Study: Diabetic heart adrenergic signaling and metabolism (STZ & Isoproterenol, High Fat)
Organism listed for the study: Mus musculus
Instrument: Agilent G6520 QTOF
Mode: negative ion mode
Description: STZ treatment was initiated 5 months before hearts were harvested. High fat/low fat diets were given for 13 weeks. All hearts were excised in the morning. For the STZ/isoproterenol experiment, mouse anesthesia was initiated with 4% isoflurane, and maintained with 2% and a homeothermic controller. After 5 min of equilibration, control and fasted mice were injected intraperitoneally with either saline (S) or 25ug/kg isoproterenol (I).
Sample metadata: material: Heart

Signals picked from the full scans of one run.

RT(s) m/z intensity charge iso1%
1078 289.910 1.3e3 - -
1079 287.912 2.6e3 - -
1083 172.958 1.4e4 - -
1083 136.937 3.3e3 - -
1085 232.925 3.7e4 - -
1086 275.221 1.3e3 - -
1089 288.910 6.9e3 - -
1090 234.923 5.6e3 - -
1092 286.913 1.4e4 - -
1097 329.031 2.7e3 - -
1097 447.276 1.6e3 - -
1098 463.272 1.8e3 1 34
1099 315.043 1.7e3 - -
1100 310.903 3.2e3 - -
1101 156.946 1.3e3 - -
1103 196.904 2.6e3 - -
1103 274.882 1.6e3 - -
1105 292.892 5.5e3 - -
1107 159.846 1.6e3 - -
1108 161.842 1.5e3 - -
1108 294.891 1.3e3 - -
1109 173.958 2.1e3 - -
1111 344.006 3.7e3 - -
1112 366.888 1.7e3 - -
1113 154.948 8.9e3 - -
1115 258.922 4.6e3 - -
1118 336.899 3.0e3 - -
1119 275.221 1.3e3 - -
1120 233.058 1.4e3 - -
1122 293.892 1.4e3 - -
1123 312.907 1.6e3 - -
1124 983.998 1.6e3 - -
1125 155.948 1.3e3 - -
1129 489.290 1.6e3 - -
1132 173.974 1.6e3 - -
1132 312.923 1.3e3 - -
1132 390.271 1.3e3 - -
1133 318.995 5.3e3 1 16
1133 407.295 5.2e3 1 26
1133 461.282 3.3e3 - -
1133 317.998 1.9e3 - -
1133 396.969 1.3e3 - -
1134 137.043 4.4e4 - -
1134 119.036 1.8e4 - -
1134 241.018 6.2e3 - -
1134 74.038 3.5e3 - -
1134 240.021 1.8e3 - -
1135 154.963 8.0e3 - -
1135 175.060 5.8e3 - -
1135 434.311 1.6e3 - -
1135 366.901 1.3e3 - -
1136 198.971 2.1e3 - -
1136 449.304 1.6e3 - -
1140 463.276 1.5e3 - -
1142 274.884 1.9e3 - -
1144 210.932 4.2e3 - -
1144 366.888 1.6e3 - -
1145 433.297 4.6e3 - -
1145 449.291 1.7e3 - -
1146 287.913 2.6e3 - -
1146 447.276 1.6e3 - -
1148 434.298 1.5e3 - -
1149 233.925 6.5e3 - -
1149 196.903 2.4e3 - -
1149 268.903 1.7e3 - -
1150 134.895 1.7e3 - -
1153 265.043 1.0e4 - -
1154 138.970 2.2e3 - -
1155 407.281 4.4e3 - -
1161 176.901 1.4e3 - -
1163 118.943 4.1e3 - -
1163 272.884 3.8e3 - -
1163 252.915 3.1e3 - -
1163 263.006 1.6e3 - -
1163 348.910 1.4e3 - -
1163 1017.961 1.3e3 - -
1164 274.886 1.4e3 - -
1164 96.963 1.4e3 - -
1167 309.102 1.5e3 - -
1169 312.905 1.8e3 - -
1170 257.927 1.6e3 - -
1171 366.925 4.9e3 1 24
1171 489.280 1.9e3 - -
1171 348.916 1.4e3 1 23
1171 259.923 1.4e3 - -
1172 288.945 1.3e4 - -
1172 198.955 5.7e3 - -
1172 270.938 2.4e3 1 16
1176 325.021 1.3e3 - -
1181 288.914 6.2e3 - -
1182 208.935 9.1e3 - -
1183 390.255 1.3e3 - -
1189 383.057 1.5e3 - -
1189 463.273 1.5e3 - -
1190 361.075 2.3e4 - -
1190 360.075 2.8e3 - -
1196 294.890 1.3e3 - -
1197 255.233 1.3e3 - -
1200 364.890 3.4e3 - -
1203 232.925 3.7e4 - -
